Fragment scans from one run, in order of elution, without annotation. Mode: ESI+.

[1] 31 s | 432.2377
319.150 100
337.161 69
132.099 26
224.079 25
432.237 21
133.104 16
160.063 14
320.169 13
301.214 11
153.023 11
188.055 10
190.052 10
338.161 10
304.117 9
301.150 9
249.095 9
189.034 8
286.053 8

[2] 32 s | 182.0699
136.074 100
165.053 74
123.042 29
119.048 20
147.043 15
137.079 4
91.053 4
166.055 3

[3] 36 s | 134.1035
87.098 100
86.095 36
134.104 9
132.101 5

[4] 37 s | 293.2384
276.142 100
160.130 31
230.136 24
293.242 18
132.099 13
161.140 9
277.141 8
258.146 6
88.040 6
86.094 5
164.071 5
117.069 4
142.119 4
93.072 4
170.111 4
249.156 4
168.097 4
184.059 4

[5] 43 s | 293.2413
160.131 100
276.144 77
293.242 52
230.134 19
258.133 18
161.128 8
248.142 7
127.029 5
279.005 5
276.081 4
182.010 3
145.050 3
247.161 3
162.081 3
251.979 3
126.057 3
277.139 3

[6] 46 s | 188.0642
188.062 100
123.054 39
126.028 13
144.037 13
86.093 12
119.970 9
181.949 8
177.014 8
163.944 7
135.941 6
84.079 6
141.095 5
152.982 5
140.994 4
165.976 4
182.958 4
145.045 4
171.113 4

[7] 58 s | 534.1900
369.112 100
387.120 44
222.042 32
204.031 30
370.115 29
176.034 24
178.050 21
166.083 20
188.068 15
371.117 13
240.053 11
223.048 11
351.108 11
156.845 9
391.087 9
137.047 8
194.048 8
122.082 7

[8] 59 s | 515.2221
166.085 100
369.110 31
387.119 15
222.046 15
120.078 15
121.081 8
167.089 8
370.112 8
178.052 6
207.122 6
269.107 5
207.076 4
197.066 4
361.169 4
162.087 4
394.040 4
363.994 4
173.082 3

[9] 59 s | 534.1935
369.113 100
387.122 51
166.085 36
222.042 24
370.109 22
204.035 19
240.054 16
188.065 16
391.087 12
167.093 11
370.010 6
388.126 6
392.106 6
194.051 6
280.959 5
411.037 5
481.088 5
223.046 5

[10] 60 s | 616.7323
245.935 100
540.011 91
413.979 64
274.927 60
188.065 59
267.943 59
331.954 56
393.974 53
477.988 52
475.992 52
247.927 42
243.933 38
558.013 38
269.936 36
226.913 35
288.933 35
166.081 33
248.920 32

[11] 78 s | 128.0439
128.045 100
86.959 9
84.962 9
114.972 7
99.090 6
87.956 5
115.034 5

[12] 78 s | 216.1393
116.069 100
192.947 11
194.933 10
130.997 9
117.070 9
194.956 9
197.059 7
142.975 5
189.009 5
113.934 5
147.064 5

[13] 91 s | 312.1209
165.054 100
182.079 93
136.072 60
84.043 37
294.097 31
312.119 28
147.042 23
183.083 20
123.042 19
137.074 13
242.917 13
213.122 12
148.050 12
286.889 11
166.058 10
249.125 10
135.980 10
285.943 10

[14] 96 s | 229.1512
229.153 100
206.964 13
187.196 10
196.129 9
120.965 9
211.166 7
159.976 7
181.946 7
114.964 6
192.972 6
204.970 6
149.069 6
163.938 6
225.863 6
84.082 6
207.002 5
225.885 5
203.936 4

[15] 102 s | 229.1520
229.150 100
163.939 32
129.102 23
142.995 16
141.101 11
150.954 8
156.978 8
186.935 8
204.959 7

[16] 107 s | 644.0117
644.008 100
349.089 11
477.352 9
525.096 8
449.020 8
602.037 7
567.176 7
588.262 6
297.121 6
453.941 6
334.012 5
627.745 5
324.990 5
488.031 5
601.936 5
382.019 5

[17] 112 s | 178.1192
178.121 100
119.048 21
136.935 13
91.055 13
155.015 12
174.984 8
149.020 6
128.949 5

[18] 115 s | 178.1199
178.121 100
119.046 12
84.959 10
172.967 7
144.062 5
118.917 3

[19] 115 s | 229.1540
229.158 100
186.998 38
163.944 21
86.094 19
163.962 18
186.955 18
204.966 14
84.047 14
131.059 14
181.953 14
129.050 13
187.035 13
89.937 12
141.958 12
219.014 12
110.070 11

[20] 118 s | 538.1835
538.183 100
362.150 70
344.141 47
318.163 24
520.166 13
288.210 10
345.148 10
296.144 9
297.028 9
474.521 9
418.194 8
262.096 8
268.108 8
379.972 7
484.804 7
215.080 7
492.060 7
536.074 7

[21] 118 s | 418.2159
418.216 100
152.078 20
180.074 13
186.074 10
244.046 10
198.088 9
302.826 9
136.950 9
270.188 9
89.061 9
201.067 8
342.077 8
355.190 8
335.791 7
223.084 7
346.030 7
134.066 6
236.953 6

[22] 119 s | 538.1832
538.184 100
362.150 46
344.141 35
261.101 9
345.144 8
282.099 8
231.021 7
327.040 5
454.944 5
520.180 5
240.061 5
318.170 4
417.945 4
297.095 4
363.149 4
296.109 4
210.069 4
273.106 4

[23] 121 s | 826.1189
622.027 100
205.095 31
188.069 22
623.024 12
539.998 11
206.102 7
354.939 7
413.972 6
248.912 6
475.988 6
621.952 6
188.041 5
201.072 5
789.455 5
461.140 4
207.997 4
245.942 4
185.950 4

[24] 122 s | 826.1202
622.028 100
188.068 28
205.096 25
623.037 14
189.071 5
540.001 5

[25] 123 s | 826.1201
622.029 100
205.096 32
188.070 17
623.039 9
540.007 5

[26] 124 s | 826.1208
622.029 100
188.069 27
205.096 26
623.032 15
206.098 6
540.008 6
189.073 5

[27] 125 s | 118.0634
118.064 100
91.052 4
90.034 1
115.056 1

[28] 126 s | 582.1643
502.207 100
383.150 72
484.198 35
503.208 24
398.160 19
237.042 14
504.206 12
384.149 12
338.127 9
353.140 9
167.080 6
211.028 5
485.199 5
459.163 4
184.105 4
199.030 4
502.126 4
313.059 4

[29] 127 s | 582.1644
502.208 100
383.150 46
503.211 23
484.197 23
237.042 11
398.157 9
504.207 7
384.148 6
485.195 5
459.165 4
167.080 4
353.137 3

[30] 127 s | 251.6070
84.080 100
169.074 75
192.076 61
167.080 45
209.046 44
120.063 43
210.018 40
206.045 32
220.107 31
126.012 29
211.086 26
211.049 24
128.022 23
161.060 22
199.028 21
200.031 20
139.085 20
184.103 19

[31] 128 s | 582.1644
502.208 100
383.149 55
484.197 32
503.209 19
398.161 16
384.151 16
237.043 10
504.205 7
167.083 7
184.105 7
485.194 5
338.129 5
459.166 5
211.030 5
353.134 4
206.050 4
130.085 3

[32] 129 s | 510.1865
334.156 100
510.190 78
335.158 26
277.096 12
431.130 7
286.112 6
314.151 6
285.109 5
336.158 4
278.098 4
271.094 3

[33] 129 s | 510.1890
334.154 100
510.188 97
277.098 16
335.155 15
249.067 6
312.073 5
314.152 5
431.136 4
336.162 3

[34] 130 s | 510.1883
510.189 100
334.155 86
335.159 22
277.097 10
314.147 6
286.118 4
336.157 3

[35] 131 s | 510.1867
334.155 100
510.189 100
335.156 30
277.098 12
261.144 7
286.119 6
314.146 5
336.164 3

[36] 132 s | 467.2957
229.153 100
116.068 17
230.156 15
231.171 7
229.120 4
273.123 4
152.084 3
274.039 3

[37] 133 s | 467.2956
229.153 100
230.157 14
116.069 13
86.094 7
231.169 6
465.160 4
413.410 3

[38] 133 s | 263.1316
261.130 100
263.134 26
133.104 8
245.094 5
84.041 5
244.116 3
260.780 3

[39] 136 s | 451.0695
273.063 100
126.011 30
274.068 20
194.015 9
222.005 9
356.091 8
282.117 8
371.109 8
373.159 7
128.009 7
227.078 7
255.066 7
275.060 7
209.120 6
321.202 6
112.074 6
372.101 6
97.060 5

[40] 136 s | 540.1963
364.168 100
540.200 84
365.170 36
252.057 16
538.188 12
125.086 12
250.062 11
267.077 11
467.145 11
165.050 9
283.133 9
182.095 9
322.091 9
406.136 9
173.121 9
211.048 9
228.069 9
422.146 9

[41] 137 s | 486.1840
486.185 100
310.151 44
186.091 37
238.078 20
311.154 17
307.112 17
228.092 10
200.106 9
220.070 9
169.045 8
307.075 8
184.073 7
187.093 7
201.108 6
483.142 6
239.072 6
428.187 6
198.092 5

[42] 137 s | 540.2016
364.164 100
540.197 98
365.171 27
349.135 12
538.179 12
252.051 9
318.925 8
307.108 7
117.986 7
204.068 6
489.166 6
344.149 6
221.039 6
267.087 6
167.066 6
279.075 6
311.183 6
330.055 6

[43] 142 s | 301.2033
283.173 100
133.085 27
89.059 22
284.176 13
177.110 12
195.120 3

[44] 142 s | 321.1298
319.134 100
321.132 14
261.130 9

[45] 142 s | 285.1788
89.058 100
133.084 91
283.174 48
177.110 26
134.088 24
90.062 19
285.181 9
239.146 7
178.113 6
195.124 6
240.147 5
161.119 3

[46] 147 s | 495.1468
495.148 100
375.202 15
424.890 12
81.062 10
347.044 10
393.680 10
121.063 9
425.272 8
149.015 8
179.023 8
385.173 8
417.900 7
256.114 7
349.096 7
207.113 7
315.140 7
471.171 7
493.229 7

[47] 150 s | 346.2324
327.199 100
133.084 42
89.059 41
328.203 28
177.111 18
344.227 6
221.136 6
134.089 5
329.203 4
283.173 4
239.147 3

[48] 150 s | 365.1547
365.156 100
363.160 77
305.154 9
321.729 2

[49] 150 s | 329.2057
327.200 100
133.084 99
89.059 98
177.110 47
221.137 12
134.088 10
239.148 8
283.174 6
329.207 5
178.114 5
90.061 5

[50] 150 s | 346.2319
327.200 100
133.085 41
89.058 40
328.204 31
177.111 16
329.206 6
344.225 6
221.136 5
134.088 4
239.146 4
283.174 4

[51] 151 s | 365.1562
363.161 100
365.157 37
305.155 9

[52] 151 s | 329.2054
89.058 100
133.084 99
327.201 98
177.110 30
134.088 11
283.174 9
221.137 8
90.062 8
178.115 7
239.149 3

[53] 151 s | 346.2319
327.200 100
133.084 43
89.058 39
328.203 24
177.111 17
329.206 6
344.226 6
221.139 4
239.148 4
134.088 4

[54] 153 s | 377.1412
377.139 100
319.135 20
375.232 8
320.135 4
277.096 4
215.140 4
261.130 4
316.127 4
259.170 3
164.056 3
194.083 3
113.021 3
189.043 3
217.156 3
84.078 3
229.095 3
255.055 2
307.995 2

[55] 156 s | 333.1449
333.144 100
273.124 88
188.068 43
315.136 43
255.110 28
245.131 20
274.121 15
159.079 14
199.124 13
189.071 12
214.109 12
205.091 11
314.044 10
227.118 9
263.137 9
211.125 9
172.099 8
146.066 8

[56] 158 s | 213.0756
213.077 100
160.043 20
89.059 15
205.017 12
173.097 11
90.003 11
147.038 11
178.998 11
138.028 10
125.023 9
131.019 9
177.129 9
182.046 9
139.031 8
100.966 8
182.065 8
124.108 8
158.974 8

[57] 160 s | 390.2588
371.227 100
89.058 40
133.084 36
372.230 20
177.110 18
388.254 13
221.137 6
373.232 5
327.202 3

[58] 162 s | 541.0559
271.030 100
156.010 48
272.034 12
273.024 10
116.026 5

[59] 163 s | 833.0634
293.013 100
294.014 19
563.043 16
295.009 7

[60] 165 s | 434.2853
415.253 100
133.084 39
89.059 34
432.280 32
177.111 21
416.256 19
221.137 6
417.258 4
371.226 4
327.202 3

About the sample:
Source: Homo sapiens
Acquired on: maXis impact HD
Sample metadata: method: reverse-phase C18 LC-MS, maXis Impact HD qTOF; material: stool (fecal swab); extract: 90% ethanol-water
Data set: American Gut Phase 1 - Metabolomics
Accession: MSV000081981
